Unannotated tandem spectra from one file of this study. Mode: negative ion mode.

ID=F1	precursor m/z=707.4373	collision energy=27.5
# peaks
71.012; 330 / 183.138; 670 / 211.133; 9999 / 212.137; 510 / 253.092; 760 /
277.217; 6791 / 278.220; 590 / 447.223; 450

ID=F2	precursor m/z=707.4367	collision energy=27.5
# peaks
152.995; 360 / 183.138; 660 / 211.133; 9999 / 212.137; 580 / 253.092; 720 /
277.217; 5371 / 278.220; 560 / 447.223; 390

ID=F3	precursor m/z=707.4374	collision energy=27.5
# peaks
59.012; 450 / 71.012; 330 / 78.958; 410 / 152.995; 430 / 183.138; 480 /
211.133; 7831 / 212.137; 420 / 235.082; 500 / 253.093; 960 / 277.217; 9999 /
278.221; 950 / 471.162; 320

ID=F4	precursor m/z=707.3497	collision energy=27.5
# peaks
59.013; 2920 / 71.013; 3049 / 89.023; 2580 / 101.023; 2190 / 111.080; 1130 /
113.024; 930 / 119.034; 890 / 125.023; 890 / 195.139; 670 / 235.082; 790 /
291.196; 9999 / 292.200; 830 / 397.135; 1369 / 415.146; 1250

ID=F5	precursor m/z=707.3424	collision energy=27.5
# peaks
59.012; 2910 / 61.987; 6318 / 71.012; 2849 / 78.958; 2859 / 183.138; 3291 /
185.118; 3491 / 197.118; 3159 / 198.121; 1940 / 209.116; 1810 / 211.134; 9999 /
223.133; 6381 / 253.093; 1780 / 657.348; 3440 / 707.340; 7260

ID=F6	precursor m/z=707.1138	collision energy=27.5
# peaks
96.959; 9999 / 447.093; 380

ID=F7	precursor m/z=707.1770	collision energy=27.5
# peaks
57.033; 1460 / 125.023; 9999 / 137.023; 1899 / 161.023; 2790 / 175.039; 1020 /
177.018; 1610 / 243.029; 1240 / 255.030; 740 / 271.061; 1310 / 287.056; 750 /
389.066; 1319 / 407.077; 1160 / 537.118; 1330 / 555.130; 930

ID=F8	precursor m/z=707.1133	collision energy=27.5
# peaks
96.959; 9999 / 447.093; 340

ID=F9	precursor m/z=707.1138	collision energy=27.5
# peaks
96.959; 9999 / 447.093; 380

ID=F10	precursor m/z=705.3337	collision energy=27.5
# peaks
59.012; 4318 / 71.013; 4270 / 89.023; 3889 / 101.023; 3430 / 113.023; 1710 /
209.118; 4209 / 211.133; 1980 / 225.113; 2170 / 245.191; 1500 / 289.181; 6767 /
307.191; 9999 / 397.135; 4379 / 415.146; 3730 / 673.344; 2180

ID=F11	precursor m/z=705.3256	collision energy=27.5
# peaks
61.987; 820 / 71.012; 1300 / 195.139; 660 / 205.124; 650 / 209.117; 8681 /
211.133; 1000 / 223.134; 9999 / 224.136; 730 / 227.128; 2390 / 235.080; 740 /
253.092; 1000 / 459.225; 2549 / 651.338; 710 / 705.324; 3320

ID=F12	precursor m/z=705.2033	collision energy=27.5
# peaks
107.013; 1000 / 111.008; 840 / 123.008; 1000 / 124.016; 770 / 125.023; 4890 /
139.003; 970 / 140.011; 1520 / 168.006; 2400 / 169.013; 6049 / 211.024; 1220 /
271.046; 1080 / 313.056; 1070 / 553.192; 6689 / 705.203; 9999

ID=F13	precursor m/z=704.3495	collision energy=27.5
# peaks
61.987; 9999 / 211.133; 450 / 212.137; 390

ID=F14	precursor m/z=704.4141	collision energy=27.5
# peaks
69.033; 460 / 78.958; 5449 / 152.995; 1400 / 168.042; 930 / 179.106; 970 /
197.118; 6230 / 209.117; 610 / 223.097; 400 / 224.069; 900 / 241.108; 4040 /
255.233; 2820 / 277.217; 1040 / 448.174; 680 / 704.414; 9999

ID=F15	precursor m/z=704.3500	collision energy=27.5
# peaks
61.987; 9999 / 78.958; 360 / 80.964; 620

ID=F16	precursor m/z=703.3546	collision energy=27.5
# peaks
59.013; 1140 / 71.013; 1110 / 75.007; 880 / 85.028; 1010 / 99.008; 580 /
113.023; 1110 / 197.118; 1360 / 209.118; 9999 / 210.121; 630 / 211.133; 6537 /
227.128; 1570 / 253.093; 700 / 671.328; 3069 / 703.355; 2220

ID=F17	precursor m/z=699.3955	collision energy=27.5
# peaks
59.012; 390 / 71.012; 330 / 111.080; 340 / 171.102; 9999 / 172.105; 380 /
197.118; 1590 / 211.133; 380 / 235.082; 430 / 253.092; 990 / 291.196; 1420 /
309.207; 2981

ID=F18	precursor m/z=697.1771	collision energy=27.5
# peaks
59.012; 9999 / 171.102; 420

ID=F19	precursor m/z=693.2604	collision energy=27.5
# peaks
119.049; 8388 / 163.039; 9999 / 164.043; 500 / 325.092; 1500

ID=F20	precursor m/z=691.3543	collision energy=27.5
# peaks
59.013; 560 / 71.013; 890 / 83.049; 420 / 151.112; 1360 / 169.122; 7807 /
209.118; 5078 / 211.134; 460 / 213.112; 1120 / 227.128; 540 / 253.092; 470 /
449.203; 610 / 659.328; 9999 / 660.331; 1670 / 691.354; 800

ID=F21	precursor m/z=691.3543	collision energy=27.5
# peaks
59.012; 1730 / 71.013; 1610 / 89.023; 1200 / 101.023; 990 / 113.023; 490 /
119.034; 340 / 125.023; 340 / 195.138; 820 / 223.133; 520 / 275.202; 430 /
293.212; 9999 / 294.215; 880 / 397.135; 2040 / 415.145; 2350

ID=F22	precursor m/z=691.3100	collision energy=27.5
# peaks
59.013; 2309 / 71.012; 6757 / 101.023; 1629 / 171.102; 4480 / 207.102; 2671 /
209.118; 2300 / 211.133; 9999 / 225.113; 1850 / 293.212; 3999 / 397.135; 2290 /
401.234; 1579 / 415.145; 1700 / 637.323; 5151 / 655.334; 2320

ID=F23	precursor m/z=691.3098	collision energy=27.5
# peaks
59.012; 920 / 61.987; 770 / 71.012; 960 / 78.958; 3830 / 152.995; 2159 /
171.102; 1210 / 209.118; 9999 / 210.121; 1020 / 211.134; 860 / 227.128; 1260 /
235.082; 690 / 249.110; 700 / 293.212; 1730 / 673.338; 690

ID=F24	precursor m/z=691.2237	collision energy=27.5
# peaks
107.013; 1350 / 123.008; 1579 / 125.023; 6840 / 149.023; 1060 / 150.031; 990 /
151.003; 1160 / 165.055; 650 / 166.063; 980 / 168.006; 700 / 169.013; 9999 /
183.029; 730 / 313.056; 3081 / 509.130; 1050 / 691.223; 9921

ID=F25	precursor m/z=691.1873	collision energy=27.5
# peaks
59.012; 3589 / 71.013; 810 / 89.023; 940 / 96.959; 7631 / 98.955; 1180 /
101.023; 820 / 107.013; 610 / 123.008; 950 / 125.023; 4350 / 169.013; 4570 /
207.102; 1300 / 387.166; 3830 / 539.175; 4350 / 691.187; 9999

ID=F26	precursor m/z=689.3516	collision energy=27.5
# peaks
59.012; 2180 / 61.987; 1190 / 71.013; 2190 / 78.958; 2060 / 89.023; 1230 /
101.023; 1340 / 152.995; 900 / 209.118; 2220 / 211.133; 1010 / 255.233; 4240 /
397.135; 9999 / 415.146; 3049 / 653.372; 1360 / 689.350; 5361

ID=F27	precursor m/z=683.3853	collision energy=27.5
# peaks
59.012; 5112 / 71.012; 4370 / 72.992; 430 / 73.028; 480 / 85.028; 1600 /
88.987; 1839 / 89.023; 2671 / 101.023; 2480 / 113.023; 2120 / 119.034; 1020 /
161.045; 540 / 179.055; 470 / 521.333; 1440 / 683.385; 9999

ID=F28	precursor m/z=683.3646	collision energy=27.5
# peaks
59.013; 5639 / 71.013; 1410 / 89.023; 840 / 101.023; 1240 / 113.023; 690 /
171.102; 4790 / 235.082; 1030 / 293.212; 1999 / 359.260; 750 / 369.243; 1060 /
387.254; 3979 / 405.264; 3029 / 623.343; 9999 / 624.346; 1789

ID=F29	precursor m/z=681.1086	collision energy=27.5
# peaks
88.987; 3689 / 103.002; 4729 / 125.023; 2359 / 188.047; 3200 / 189.055; 4099 /
199.039; 1479 / 211.039; 3130 / 217.050; 5732 / 227.035; 2690 / 229.050; 2180 /
257.045; 1680 / 261.040; 1639 / 409.041; 9999 / 681.109; 9511

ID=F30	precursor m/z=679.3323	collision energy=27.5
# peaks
59.012; 1290 / 71.012; 1620 / 72.992; 610 / 75.007; 1500 / 85.028; 1780 /
87.007; 680 / 99.008; 1170 / 113.023; 2561 / 195.138; 1090 / 205.123; 1090 /
211.134; 830 / 223.133; 5200 / 473.203; 940 / 679.333; 9999

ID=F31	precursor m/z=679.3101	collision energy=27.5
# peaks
59.013; 2099 / 61.987; 1280 / 83.049; 700 / 171.102; 700 / 197.118; 7489 /
209.118; 9999 / 210.121; 850 / 211.133; 2680 / 212.137; 710 / 227.129; 2350 /
253.092; 810 / 445.207; 1050 / 618.467; 1860 / 619.469; 1479

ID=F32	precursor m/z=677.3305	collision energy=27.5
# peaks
59.013; 490 / 73.982; 420 / 78.958; 1040 / 121.022; 440 / 127.910; 470 /
211.133; 9999 / 447.223; 1180 / 518.279; 620 / 677.333; 2469

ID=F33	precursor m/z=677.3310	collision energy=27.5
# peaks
71.012; 1220 / 71.882; 760 / 78.958; 1030 / 89.061; 710 / 171.102; 1000 /
197.118; 820 / 211.133; 9999 / 212.137; 1120 / 227.129; 700 / 247.095; 890 /
447.223; 1970 / 623.344; 1600 / 641.356; 1340 / 677.332; 3859

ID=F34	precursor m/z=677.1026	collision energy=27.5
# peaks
96.959; 9999 / 447.093; 420

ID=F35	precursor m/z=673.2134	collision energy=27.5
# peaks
107.013; 1120 / 109.028; 600 / 123.008; 1600 / 125.023; 5688 / 151.003; 910 /
168.005; 550 / 169.013; 6508 / 241.052; 540 / 313.056; 1460 / 313.108; 660 /
344.126; 1040 / 345.133; 940 / 359.150; 1850 / 673.213; 9999

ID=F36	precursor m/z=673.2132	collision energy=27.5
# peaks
96.959; 790 / 107.013; 1550 / 123.008; 1990 / 125.023; 8188 / 140.011; 900 /
151.003; 1330 / 160.052; 880 / 168.006; 910 / 169.013; 9999 / 239.056; 980 /
313.056; 2480 / 643.203; 6557 / 644.205; 1220 / 673.213; 7411

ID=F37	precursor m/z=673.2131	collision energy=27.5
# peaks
71.012; 390 / 107.013; 1350 / 123.008; 1450 / 125.023; 6767 / 139.003; 400 /
151.003; 880 / 168.006; 410 / 169.013; 7167 / 269.082; 430 / 311.092; 570 /
313.056; 1870 / 314.117; 400 / 329.139; 380 / 673.213; 9999

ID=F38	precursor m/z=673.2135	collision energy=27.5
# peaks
96.959; 1800 / 107.013; 1100 / 123.008; 1319 / 125.023; 7060 / 139.003; 490 /
140.010; 520 / 151.003; 1140 / 168.005; 650 / 169.013; 7890 / 183.029; 600 /
301.033; 490 / 313.056; 1810 / 447.093; 530 / 673.213; 9999

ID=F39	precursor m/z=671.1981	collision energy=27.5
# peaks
71.012; 390 / 107.013; 1269 / 123.008; 1360 / 125.023; 6191 / 136.016; 1210 /
139.003; 450 / 140.011; 460 / 151.003; 840 / 151.039; 1110 / 168.006; 490 /
169.013; 7260 / 183.029; 460 / 313.057; 1850 / 671.198; 9999

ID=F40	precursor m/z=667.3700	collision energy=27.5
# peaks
59.012; 2759 / 71.013; 1880 / 73.028; 410 / 83.012; 320 / 85.028; 920 /
89.023; 970 / 101.023; 1390 / 109.065; 1860 / 113.023; 870 / 119.034; 340 /
119.049; 470 / 163.039; 630 / 623.379; 1100 / 667.371; 9999

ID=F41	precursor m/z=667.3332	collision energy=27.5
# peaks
59.013; 1450 / 71.013; 1579 / 75.008; 1780 / 85.028; 1700 / 87.008; 590 /
99.008; 1040 / 113.023; 2159 / 175.024; 470 / 183.139; 470 / 195.139; 600 /
211.133; 4699 / 223.134; 3239 / 461.203; 650 / 667.333; 9999

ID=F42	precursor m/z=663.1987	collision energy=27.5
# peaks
59.012; 430 / 71.012; 1230 / 73.028; 1060 / 85.028; 2729 / 87.007; 9999 /
97.028; 1820 / 103.039; 900 / 113.023; 900 / 115.002; 930 / 157.014; 990 /
175.024; 7621 / 217.035; 1990 / 303.072; 3999 / 321.082; 2561

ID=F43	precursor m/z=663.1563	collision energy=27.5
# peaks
69.937; 790 / 72.992; 3249 / 91.054; 870 / 117.033; 730 / 131.049; 850 /
133.065; 530 / 147.044; 370 / 149.060; 6459 / 163.039; 1910 / 177.055; 2020 /
239.056; 9999 / 240.059; 430

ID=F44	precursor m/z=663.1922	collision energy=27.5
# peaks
59.012; 3410 / 99.080; 1529 / 127.075; 1100 / 145.086; 9999 / 146.089; 370 /
187.097; 4480

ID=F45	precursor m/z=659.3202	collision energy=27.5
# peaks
59.012; 1230 / 61.987; 2250 / 65.024; 990 / 71.013; 850 / 78.958; 9999 /
152.995; 7128 / 199.133; 1000 / 209.117; 2080 / 211.133; 3601 / 285.814; 1040 /
295.228; 1670 / 363.126; 1030 / 447.212; 1100 / 623.340; 1730

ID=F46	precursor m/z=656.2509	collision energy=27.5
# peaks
55.960; 70 / 59.013; 100 / 78.958; 400 / 152.995; 250 / 209.117; 130 /
211.134; 240 / 223.133; 130 / 277.216; 270 / 345.696; 90 / 373.096; 170 /
402.707; 70 / 573.167; 220 / 656.251; 9999

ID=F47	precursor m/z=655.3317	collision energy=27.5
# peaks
59.012; 9999 / 61.987; 1600 / 71.013; 400 / 78.958; 970 / 141.016; 6611 /
152.995; 400 / 207.103; 940 / 209.118; 520 / 211.133; 1870 / 225.113; 520 /
275.063; 380 / 535.276; 520 / 637.321; 380 / 655.333; 740

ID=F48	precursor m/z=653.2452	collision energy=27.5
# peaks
59.012; 4880 / 71.013; 7729 / 85.028; 4221 / 89.023; 4670 / 99.008; 2671 /
101.023; 5800 / 113.023; 5341 / 119.035; 2149 / 119.049; 8407 / 143.034; 2060 /
161.045; 5878 / 179.055; 1579 / 209.081; 2030 / 323.098; 9999

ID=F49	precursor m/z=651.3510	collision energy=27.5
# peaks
74.023; 680 / 82.028; 410 / 116.049; 1310 / 127.050; 650 / 129.102; 680 /
142.065; 390 / 155.082; 740 / 159.092; 440 / 177.103; 520 / 195.113; 910 /
203.082; 1860 / 220.109; 1880 / 238.119; 770 / 651.351; 9999

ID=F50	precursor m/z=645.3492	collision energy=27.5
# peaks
59.013; 410 / 83.049; 420 / 96.959; 380 / 101.023; 310 / 163.112; 330 /
181.123; 380 / 197.118; 340 / 199.133; 9999 / 200.137; 520 / 209.118; 9809 /
210.121; 650 / 227.128; 1220 / 253.092; 1540

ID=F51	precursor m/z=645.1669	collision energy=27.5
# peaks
113.995; 530 / 119.049; 9999 / 120.052; 390 / 163.039; 7338 / 277.057; 750 /
325.093; 400 / 645.166; 5268

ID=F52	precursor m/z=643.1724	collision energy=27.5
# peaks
71.012; 1850 / 73.028; 1250 / 85.028; 5878 / 87.007; 9999 / 97.028; 2749 /
113.023; 3930 / 115.003; 1190 / 175.024; 6440 / 217.035; 2270 / 303.072; 2639 /
321.082; 1100 / 479.105; 1070 / 539.125; 1700 / 643.173; 3359

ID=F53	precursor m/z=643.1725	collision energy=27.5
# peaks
71.013; 1390 / 85.028; 6152 / 87.007; 9999 / 97.028; 2450 / 103.039; 1050 /
113.023; 4379 / 115.002; 1110 / 175.024; 6498 / 217.035; 2120 / 303.072; 3069 /
479.103; 1190 / 539.124; 1680 / 625.165; 1120 / 643.173; 3540

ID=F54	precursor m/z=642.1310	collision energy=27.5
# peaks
61.987; 7968 / 151.003; 730 / 178.998; 410 / 255.030; 520 / 271.024; 1429 /
299.020; 670 / 300.027; 4179 / 301.035; 3840 / 447.093; 9999 / 448.097; 1060 /
579.134; 410

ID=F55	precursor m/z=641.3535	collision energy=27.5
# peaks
183.138; 630 / 211.133; 9999 / 212.137; 610 / 253.092; 410 / 447.223; 470

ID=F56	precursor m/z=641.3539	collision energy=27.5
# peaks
183.138; 570 / 211.133; 9999 / 212.137; 530 / 253.092; 420 / 447.223; 440

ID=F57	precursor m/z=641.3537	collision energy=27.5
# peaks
183.138; 600 / 211.133; 9999 / 212.137; 550 / 253.092; 420 / 447.223; 450

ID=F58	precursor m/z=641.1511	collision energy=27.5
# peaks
71.013; 1010 / 107.013; 1240 / 119.049; 2780 / 123.007; 2240 / 125.023; 7421 /
151.003; 1579 / 163.039; 830 / 169.013; 9999 / 211.076; 2690 / 313.056; 4389 /
517.097; 3200 / 525.139; 6240 / 623.140; 3589 / 641.151; 3410

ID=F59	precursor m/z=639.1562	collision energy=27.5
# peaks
119.049; 1789 / 123.008; 540 / 125.023; 1899 / 145.029; 1150 / 151.002; 400 /
163.039; 1410 / 169.013; 3669 / 313.056; 2549 / 477.103; 9999 / 478.107; 1330 /
639.156; 730

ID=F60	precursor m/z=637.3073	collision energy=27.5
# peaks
59.013; 1839 / 71.013; 1899 / 85.028; 310 / 89.023; 1670 / 96.959; 410 /
101.023; 1160 / 113.023; 560 / 119.034; 700 / 179.056; 410 / 209.118; 4960 /
253.180; 640 / 397.221; 610 / 415.233; 9999 / 416.237; 1150

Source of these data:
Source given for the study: Cheniella glauca
MS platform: Q Exactive
Dataset: Reference metabolome of Cheniella glauca, several tissues, redundant spectra removed
